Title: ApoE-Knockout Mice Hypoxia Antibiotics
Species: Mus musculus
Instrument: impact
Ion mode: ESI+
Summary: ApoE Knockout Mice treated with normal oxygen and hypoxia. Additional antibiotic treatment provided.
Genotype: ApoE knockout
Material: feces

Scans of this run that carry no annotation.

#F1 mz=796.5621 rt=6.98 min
S, 30-100%	146.981, 184.073
M, 5-30%	87.095, 177.113, 178.112, 185.079, 591.527, 599.487, 611.457, 612.467, 613.493, 735.452, 736.514, 737.480, 737.524, 783.564, 794.585, 796.569

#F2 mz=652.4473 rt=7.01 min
S, 30-100%	218.154, 435.299
M, 5-30%	184.071, 218.096, 219.158, 436.305, 437.302
W, 0-5%	173.088, 178.123, 184.040, 188.102, 204.135, 250.245, 268.174, 300.300, 302.309, 435.749, 637.415

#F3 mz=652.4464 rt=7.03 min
S, 30-100%	218.154, 435.300, 436.303
M, 5-30%	184.071, 219.157, 264.264, 437.303
W, 0-5%	87.047, 96.044, 122.927, 125.004, 137.095, 174.126, 176.105, 178.122, 379.232, 419.269, 432.298

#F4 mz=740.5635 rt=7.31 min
S, 30-100%	184.072, 740.562
M, 5-30%	91.054, 115.064, 146.981, 164.990, 165.089, 180.009, 188.102, 283.163, 316.290, 433.242, 480.276, 600.509, 674.420, 711.434, 737.971, 738.549

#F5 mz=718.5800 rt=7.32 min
S, 30-100%	184.073, 252.267, 264.269, 265.269, 538.517
M, 5-30%	266.271, 270.274, 282.279, 283.282, 300.287, 301.287, 318.303, 518.493, 520.512, 521.510, 539.518, 556.524, 557.530

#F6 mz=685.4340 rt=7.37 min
S, 30-100%	685.435
M, 5-30%	121.101, 135.122, 143.017, 175.130, 184.077, 250.251, 251.251, 282.277, 300.289, 552.330
W, 0-5%	157.130, 265.251, 321.659, 327.204, 347.156, 648.597, 666.640

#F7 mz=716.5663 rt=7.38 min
S, 30-100%	184.074, 264.267
M, 5-30%	133.084, 165.092, 252.267, 265.272, 267.281, 282.281, 300.284, 506.499, 518.492, 519.490, 536.501, 538.512
W, 0-5%	50.031, 168.120, 698.527, 698.563

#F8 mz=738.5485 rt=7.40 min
S, 30-100%	184.073, 738.549
M, 5-30%	86.103, 88.991, 115.071, 121.100, 133.080, 135.121, 157.125, 185.076, 186.074, 393.219, 461.278, 520.669, 557.462, 588.104, 590.115, 735.548

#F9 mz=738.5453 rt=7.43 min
S, 30-100%	184.073, 738.548
M, 5-30%	142.967, 165.092, 185.076, 186.080, 681.467, 735.578
W, 0-5%	125.098, 146.977, 233.176, 265.273, 271.176, 282.286, 446.258, 534.321, 576.509, 603.415

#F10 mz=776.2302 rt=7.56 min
S, 30-100%	146.981, 184.073, 223.063, 299.060, 355.069, 356.073, 359.026, 721.472
M, 5-30%	225.044, 285.007, 297.085, 300.060, 303.017, 357.066, 360.030, 361.026, 371.098, 373.085

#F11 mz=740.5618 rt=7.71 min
S, 30-100%	184.073, 740.564
M, 5-30%	89.057, 91.051, 139.117, 157.115, 191.075, 237.220, 239.218, 243.173, 319.285, 486.256, 492.290, 507.400, 537.470, 603.332, 603.541, 669.810

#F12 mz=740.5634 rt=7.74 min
S, 30-100%	740.563
M, 5-30%	87.031, 95.085, 117.096, 145.990, 149.130, 175.134, 184.071, 193.112, 265.208, 312.303, 313.281, 392.279, 599.498, 603.532, 722.473, 723.212, 738.479
